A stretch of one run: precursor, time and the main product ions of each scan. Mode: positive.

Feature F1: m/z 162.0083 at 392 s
105.071 999
95.085 461
124.023 327
119.085 317
81.073 279
107.085 231
120.074 202
117.054 192
120.088 192
131.051 144

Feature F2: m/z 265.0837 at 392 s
265.088 999
115.079 124
215.068 67
226.243 65
110.967 57
179.824 55
223.071 55
176.991 54
223.046 47
148.095 42
213.036 40
234.119 39
114.046 37
242.086 37
189.053 34
261.012 30
168.084 27
103.053 25

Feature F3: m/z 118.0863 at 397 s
118.086 999
96.996 115

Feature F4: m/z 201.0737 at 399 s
187.061 999
201.075 899
178.060 693
192.070 407
194.991 407
176.979 328
169.051 291
173.099 259
189.094 206
192.248 185
182.051 180
122.019 174
186.064 164
161.038 159
145.101 153
121.100 143
149.039 143
198.085 143
183.079 137
177.048 132
173.056 127
166.081 122

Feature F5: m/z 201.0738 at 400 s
187.064 999
178.058 893
201.072 671
169.056 281
176.980 265
177.049 115
158.967 112
174.971 106
149.036 100
190.051 100
199.055 94
192.075 91
119.087 87
183.040 87
185.774 87
140.031 84
178.223 84
147.114 81
167.088 81
128.064 78
199.079 75
117.072 69

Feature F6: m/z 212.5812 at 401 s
162.008 999
143.998 639
127.963 573
209.067 557
146.004 540
178.031 524
191.064 524
129.977 508
183.058 508
211.070 491
115.971 475
199.067 475
169.185 459
178.057 459
200.052 459
141.984 442
116.004 426
201.075 426
192.073 410
114.973 393
188.074 393
159.119 377

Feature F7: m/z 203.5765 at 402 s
178.059 999
201.075 561
190.069 511
187.065 488
177.053 356
169.050 210
192.074 190
189.060 178
168.046 158
155.083 117
186.056 102
127.078 96
185.926 96
196.941 96
160.053 91
202.071 91
199.066 88
170.964 85
191.060 85
195.035 85
132.016 82
162.138 82

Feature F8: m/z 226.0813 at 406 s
175.038 999
212.068 644
203.062 280
202.789 247
115.053 229
147.042 219
159.039 215
137.052 191
211.075 187
135.056 182
214.057 182
192.038 154
194.065 149
187.036 140
128.062 131
119.053 121
151.979 121
210.072 121
153.072 117
160.916 117
221.082 117
162.004 112

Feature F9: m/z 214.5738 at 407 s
212.071 999
203.066 825
194.056 133
129.080 122
184.039 122
154.055 111
152.052 109
188.038 103
213.052 103
161.035 98
183.030 90
127.013 87
155.062 87
125.986 81
207.071 76
209.134 76
133.973 73
148.028 73
149.943 73
170.965 73
172.094 73
185.033 68

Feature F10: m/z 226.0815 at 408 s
213.055 999
212.068 747
214.059 740
175.043 568
203.059 554
224.085 388
187.071 359
142.081 331
159.048 331
211.064 309
171.040 302
182.227 302
129.980 266
207.983 259
174.043 244
200.957 244
214.022 237
178.932 230
182.044 230
212.044 230
212.791 216
167.080 208

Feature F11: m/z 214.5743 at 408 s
203.068 999
170.041 381
184.054 295
212.077 287
143.993 248
182.048 220
152.027 173
211.063 145
161.036 138
184.129 134
174.047 130
190.067 130
213.044 130
84.957 110
165.070 110
187.052 106
213.066 106
185.104 102
191.047 102
195.794 102
195.910 102
184.031 98

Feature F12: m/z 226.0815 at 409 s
213.055 999
175.038 933
147.045 603
212.070 565
215.074 556
195.034 386
204.964 386
147.988 349
205.785 320
85.064 311
130.075 292
97.994 283
129.072 283
159.046 264
155.080 254
113.964 245
157.088 245
170.046 245
173.039 226
159.079 217
117.068 207
184.042 207

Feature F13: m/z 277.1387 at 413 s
277.139 999
156.037 356
149.013 134
147.034 59
177.006 55
191.024 55
119.016 46
275.074 45
241.948 40
229.999 37
275.274 37
157.039 36
205.044 35
273.151 34
97.031 33
113.141 31
266.085 31
128.025 30
161.011 30
128.982 28
132.029 28
188.975 27

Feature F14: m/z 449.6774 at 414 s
449.676 999
130.048 370
177.039 190
84.047 185
412.159 125
241.067 97
253.112 89
440.659 79
243.039 77
418.176 74
153.824 72
433.249 72
274.108 67
197.018 63
412.121 63
348.089 62
117.093 60
76.042 58
309.085 58
365.157 58
388.147 58
100.085 56

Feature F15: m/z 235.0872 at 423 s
203.067 999
175.035 853
184.038 774
235.090 481
161.039 272
194.038 256
211.955 241
147.044 220
194.060 173
228.961 157
83.053 152
161.131 152
199.046 131
203.933 131
138.015 125
188.970 125
232.934 120
153.132 115
157.024 115
140.001 105
197.059 105
213.079 105

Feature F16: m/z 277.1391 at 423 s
277.140 999
203.034 170
266.957 170
266.069 166
273.076 155
252.959 143
195.023 131
257.147 127
149.013 123
152.063 111
195.051 107
207.056 107
275.160 107
258.062 99
273.143 99
234.946 95
172.080 79
239.005 79
131.003 75
213.922 75
239.760 75
255.941 75

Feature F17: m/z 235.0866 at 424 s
175.034 999
235.089 704
203.066 602
212.069 538
226.083 510
194.058 251
193.046 243
184.043 214
217.081 186
158.057 158
202.906 150
174.997 142
215.090 142
211.135 138
217.004 138
84.011 133
194.962 133
211.054 129
181.012 121
216.058 117
146.030 113
166.029 113

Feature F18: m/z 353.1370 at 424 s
324.088 999
284.057 700
260.053 504
313.136 476
339.108 458
350.129 458
289.066 439
331.386 355
340.091 345
333.810 336
220.948 327
234.083 318
278.085 318
349.071 318
203.070 308
238.078 308
321.900 299
330.051 290
321.069 280
336.122 280
214.062 271
287.814 271

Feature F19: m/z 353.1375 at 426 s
308.099 999
229.090 917
284.047 835
134.059 811
296.093 811
260.104 776
350.121 764
309.058 681
161.099 611
300.106 576
324.091 564
211.076 540
306.078 529
230.931 494
269.121 482
351.098 482
257.055 458
279.099 458
317.116 458
138.073 435
140.924 435
287.936 435

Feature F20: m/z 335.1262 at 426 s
335.124 999
300.140 81
297.063 80
333.116 71
298.908 69
330.921 64
257.082 62
319.916 60
290.927 51
119.085 50
133.103 50
189.167 50
254.877 50
276.923 48
137.134 46
221.144 46
259.097 44
249.979 42
122.032 41
138.134 41
293.919 41
193.124 39

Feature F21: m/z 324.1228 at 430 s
324.122 999
294.075 191
281.078 67
292.094 50
270.072 43
309.105 35
270.907 32
291.080 32
268.060 31
282.063 31
178.044 30
282.089 28
95.083 26
197.059 26
257.079 26
269.078 25
271.104 25
272.157 24
293.090 24
300.061 24
299.903 23
294.023 22

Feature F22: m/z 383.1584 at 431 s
134.062 999
152.069 467
383.162 413
218.116 389
359.386 201
379.090 172
164.072 147
341.900 147
159.835 139
372.003 139
381.213 135
381.263 135
289.044 131
146.069 123
286.965 111
321.874 106
348.898 106
133.061 102
200.911 98
217.112 98
105.029 94
144.058 94

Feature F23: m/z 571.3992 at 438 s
571.394 999
553.386 408
133.087 366
203.143 339
363.261 332
451.331 294
135.119 286
483.358 286
185.135 275
121.105 248
382.280 244
199.152 214
137.133 210
239.180 210
381.235 198
119.088 191
161.119 187
173.101 187
528.986 179
199.129 175
452.321 168
202.167 164

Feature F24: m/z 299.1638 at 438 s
299.163 999
187.039 899
243.100 413
131.049 97
159.044 85
188.045 80
244.107 59
162.054 52
287.187 42
215.100 31
227.076 31
297.247 30
131.028 27
186.000 24
201.048 24
232.105 24
152.060 23
294.961 23
241.085 22
245.099 22
276.936 22
132.046 20

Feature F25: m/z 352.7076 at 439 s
324.088 999
323.186 880
351.182 762
300.930 711
322.091 677
346.224 677
349.062 660
95.089 626
296.070 593
307.054 576
163.030 559
207.063 559
287.083 525
303.085 508
204.092 491
240.097 491
276.853 491
85.095 474
95.044 474
197.957 474
322.875 474
195.000 457

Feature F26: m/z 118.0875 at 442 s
118.088 999
99.945 92
96.995 78

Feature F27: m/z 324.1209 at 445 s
324.123 999
294.078 206
195.055 120
299.683 103
281.070 97
305.179 93
301.099 87
312.945 85
227.852 83
309.104 83
276.788 80
280.094 80
145.052 76
155.072 68
285.107 68
296.178 68
243.133 64
311.376 62
298.931 60
306.900 60
300.911 58
261.057 56

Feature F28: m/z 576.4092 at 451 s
576.407 999
89.059 283
559.388 248
233.190 214
277.218 210
133.087 135
177.116 95
447.261 94
165.091 91
560.389 87
234.194 67
345.239 67
209.114 65
147.078 55
121.062 47
493.116 47
221.135 43
443.119 39
200.111 38
523.314 37
370.887 36
380.853 35

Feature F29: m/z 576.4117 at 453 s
576.408 999
133.086 269
277.224 112
559.391 99
433.114 97
359.142 91
506.858 81
265.087 79
518.141 66
363.127 64
161.112 62
469.326 62
508.736 62
560.389 62
514.833 60
428.827 58
525.097 58
548.958 58
89.060 56
191.109 56
447.714 56
459.180 56

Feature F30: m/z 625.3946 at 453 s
625.393 999
622.035 135
446.429 42
602.615 39
450.330 35
416.064 32
532.336 31
245.065 30
265.947 30
555.093 30
370.337 29
459.840 29
618.535 29
238.143 28
307.253 27
479.261 27
532.779 27
594.860 27
186.082 27
606.995 27
83.048 26
294.827 26

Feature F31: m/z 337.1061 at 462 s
337.104 999
317.106 164
305.090 128
187.079 122
314.679 115
140.146 112
317.906 112
207.118 105
315.188 105
330.924 105
173.142 95
261.100 95
97.105 89
281.159 85
320.912 82
179.106 76
192.099 72
309.870 72
310.915 72
198.950 69
304.880 69
312.929 66

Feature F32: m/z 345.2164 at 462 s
345.215 999
233.090 477
120.967 196
251.095 106
246.193 63
227.074 52
322.064 50
324.102 50
233.047 44
105.032 41
154.997 40
195.036 40
121.100 38
172.955 38
136.931 37
234.064 35
153.010 29
154.946 29
243.103 29
284.264 29
305.033 29
157.092 28

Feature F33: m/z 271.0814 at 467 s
271.081 999
262.078 166
136.934 118
211.072 99
166.039 85
210.063 81
262.915 81
168.050 77
255.064 68
243.091 66
247.034 66
252.077 66
258.811 66
251.913 64
207.004 61
264.071 59
231.949 55
240.114 55
251.065 55
125.968 53
155.090 53
194.014 50

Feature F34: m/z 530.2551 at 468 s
189.055 999
485.195 906
486.200 254
283.133 248
203.072 217
255.102 165
131.050 154
190.057 152
530.258 129
284.145 64
269.115 57
187.040 50
487.197 50
377.103 49
204.075 46
229.088 46
248.001 46
271.092 42
309.154 41
256.108 40
231.103 39
159.044 37

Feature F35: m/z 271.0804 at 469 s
271.084 999
262.071 187
195.179 113
249.030 102
262.274 94
231.117 91
177.050 85
261.059 83
202.091 77
243.038 77
263.058 77
118.905 72
188.049 72
195.969 72
181.130 69
235.070 69
159.046 66
179.037 66
221.999 66
205.123 58
247.950 58
215.007 55

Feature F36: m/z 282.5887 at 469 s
271.081 999
280.086 304
262.076 169
272.083 67
210.072 52
225.092 43
271.197 42
273.086 40
168.046 39
281.077 38
280.042 38
264.820 33
262.793 32
267.962 26
253.911 25
271.311 25
190.959 24
263.071 23
256.099 23
262.299 23
265.079 23
141.034 22

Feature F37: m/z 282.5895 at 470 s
271.081 999
280.086 631
262.072 94
249.997 85
230.933 58
270.972 56
254.960 50
247.998 49
212.891 47
183.048 45
236.040 45
150.045 44
181.087 44
239.922 44
252.055 44
263.248 44
253.082 42
256.057 42
233.011 41
273.002 41
161.115 39
156.982 38

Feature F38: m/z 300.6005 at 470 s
289.092 999
280.084 513
271.083 354
262.076 317
292.092 145
186.054 118
187.041 105
187.160 105
249.022 105
261.134 86
298.102 83
290.082 81
265.279 78
148.085 75
197.062 75
209.056 75
155.049 72
159.114 72
227.071 72
230.930 72
244.048 72
237.055 70

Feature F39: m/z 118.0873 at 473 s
118.085 999
91.054 72
102.974 65

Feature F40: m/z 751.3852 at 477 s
751.390 999
651.457 107
650.453 94
631.440 55
671.493 48
632.443 35
672.498 27
652.457 21
748.350 17
239.086 16
495.213 16
507.167 15
673.507 15
747.361 14
372.274 13
426.240 13
649.469 13
265.109 13
505.232 13
651.358 13
251.078 12
533.138 12

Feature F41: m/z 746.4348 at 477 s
649.450 999
650.451 392
651.453 115
631.443 65
665.409 62
277.097 54
621.389 38
729.407 35
251.081 30
711.285 28
207.050 27
117.093 25
177.055 23
645.516 22
445.285 22
504.682 22
646.492 21
649.317 21

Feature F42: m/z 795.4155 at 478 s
795.416 999
694.481 200
695.487 85
675.464 82
693.477 80
715.516 41
676.462 31
485.191 29
791.389 20
716.520 17
163.153 16
133.086 16
793.392 15
717.516 14
379.223 13
697.495 13
204.183 13
490.104 12
495.239 12
696.468 12
103.887 12
473.211 12

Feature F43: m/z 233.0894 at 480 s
219.076 999
222.083 572
210.074 354
182.041 295
210.269 273
228.082 235
151.045 149
221.066 141
145.991 137
183.052 132
231.077 132
187.036 128
191.039 128
213.076 128
214.075 128
188.049 124
175.049 120
177.049 120
208.043 120
189.071 111
212.759 111
233.086 107

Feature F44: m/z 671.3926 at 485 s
349.142 999
345.240 621
346.244 229
350.144 208
243.173 165
622.390 149
622.893 119
125.058 83
244.176 71
619.917 71
81.030 61
623.401 54
620.414 53
347.245 38
261.185 34
163.150 33
351.150 33
327.162 26
203.179 24
390.174 22

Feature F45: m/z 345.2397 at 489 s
345.237 999
175.039 783
231.102 624
299.163 503
243.171 355
81.031 330
261.182 276
125.057 258
311.162 229
126.061 126
232.106 123
143.069 121
234.955 121
267.073 115
311.123 115
300.180 105
276.082 97
147.049 94
203.178 94
120.968 92
324.989 92
244.179 88

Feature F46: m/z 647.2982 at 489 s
349.142 999
321.145 311
350.144 162
322.149 103
345.237 78
346.246 40
351.155 22

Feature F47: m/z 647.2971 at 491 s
349.141 999
321.146 408
350.144 161
322.151 129
345.242 65
346.241 44
351.151 42
253.087 28
503.359 27
307.687 26
644.907 26
349.085 24
243.169 23
321.239 22
328.155 22
367.154 21

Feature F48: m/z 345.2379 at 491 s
243.173 999
231.104 738
81.033 582
125.057 400
163.151 308
299.176 274
175.039 249
284.204 232
233.090 207
254.724 207
307.094 181
322.120 169
161.130 156
244.182 152
262.902 152
308.912 152
259.104 148
266.157 139
309.031 139
340.118 139
324.662 135
81.072 126

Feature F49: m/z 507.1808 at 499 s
507.176 999
265.083 382
505.285 81
266.153 64
464.841 60
189.054 57
200.969 57
483.290 57
480.841 55
285.175 53
322.885 53
179.098 52
354.928 52
429.117 52
456.217 52
269.076 48
439.137 48
464.126 48
186.038 46
234.920 46
257.246 46
263.083 46

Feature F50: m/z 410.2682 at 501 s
410.269 999
180.067 643
121.027 228
406.899 117
368.146 109
229.093 106
260.130 102
342.209 96
361.077 87
107.052 80
303.843 80
349.145 80
87.057 78
259.221 72
140.046 70
200.051 70
235.031 70
299.155 70
364.158 70
376.252 70
248.128 67
370.872 67

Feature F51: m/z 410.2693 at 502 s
410.266 999
180.065 928
121.030 233
388.898 176
386.862 159
161.134 132
398.249 121
133.088 118
376.993 118
164.070 110
370.891 96
332.852 91
393.981 91
396.141 91
402.728 88
233.101 85
366.221 82
181.067 80
365.355 80
186.043 77
349.093 77
376.011 77

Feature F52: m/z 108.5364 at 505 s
87.005 999
98.016 403
95.976 343
93.044 313

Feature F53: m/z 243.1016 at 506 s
219.082 999
131.051 714
189.054 500
152.069 439
201.064 418
183.108 377
195.052 347
176.038 336
182.043 336
159.083 326
201.945 326
222.188 316
144.057 306
214.107 275
163.039 265
223.051 265
213.049 255
232.937 255
239.940 255
214.950 245
231.097 224
159.016 194

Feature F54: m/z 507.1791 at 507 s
507.176 999
265.086 195
186.129 189
505.158 169
483.296 139
266.088 136
305.037 129
288.880 126
505.346 116
199.069 112
217.077 112
478.333 109
181.096 106
425.329 106
137.108 99
258.103 99
430.823 99
418.788 96
117.090 93
197.097 93
317.943 93
390.884 93

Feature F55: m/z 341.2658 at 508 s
341.269 999
291.107 146
317.888 113
224.905 103
299.906 103
81.031 100
219.274 100
194.840 93
261.090 93
290.880 93
285.001 90
319.928 90
298.895 87
301.914 83
308.886 83
312.891 83
316.101 83
329.312 83
113.132 80
270.159 80
312.948 80
339.138 77

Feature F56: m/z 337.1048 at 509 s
337.102 999
308.913 240
319.178 168
107.084 135
118.072 135
327.125 130
327.019 125
315.087 110
326.925 110
250.156 106
212.102 101
229.065 101
301.167 101
251.101 96
330.917 91
145.051 86
308.087 77
314.918 77
333.997 77
312.908 72
283.009 62
303.065 53

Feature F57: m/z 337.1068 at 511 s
337.105 999
315.104 272
260.825 191
317.073 164
290.137 159
232.084 141
304.322 141
317.173 127
315.045 123
308.907 118
129.008 114
276.748 114
276.907 114
291.206 109
329.896 109
229.088 104
319.069 104
327.146 104
332.875 104
163.035 100
318.113 100
250.111 95

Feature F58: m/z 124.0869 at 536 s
124.087 999
102.972 104

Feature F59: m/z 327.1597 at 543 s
327.163 999
271.101 434
297.110 250
285.111 155
261.888 146
253.086 143
217.989 130
255.068 124
233.904 117
239.068 114
155.086 105
206.983 101
298.115 95
293.086 92
142.987 86
241.057 86
265.164 86
178.021 82
272.980 82
213.056 79
280.904 79
118.002 76

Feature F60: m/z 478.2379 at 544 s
250.161 999
478.236 941
251.167 389
316.204 283
235.137 190
251.071 183
213.053 180
169.091 177
194.098 170
260.143 151
220.114 148
229.087 148
234.126 141
208.110 135
269.092 132
422.173 129
317.207 122
253.084 112
248.143 106
252.080 106
168.075 103
410.179 103

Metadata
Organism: Citrus sinensis
Acquired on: maXis 4G
Preparation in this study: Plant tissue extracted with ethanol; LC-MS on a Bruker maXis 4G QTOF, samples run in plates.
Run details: strain: Temple; hlb disease rating: 4; material: Budwood; genotype: rootstock: Cleopatra Mandarin
Project: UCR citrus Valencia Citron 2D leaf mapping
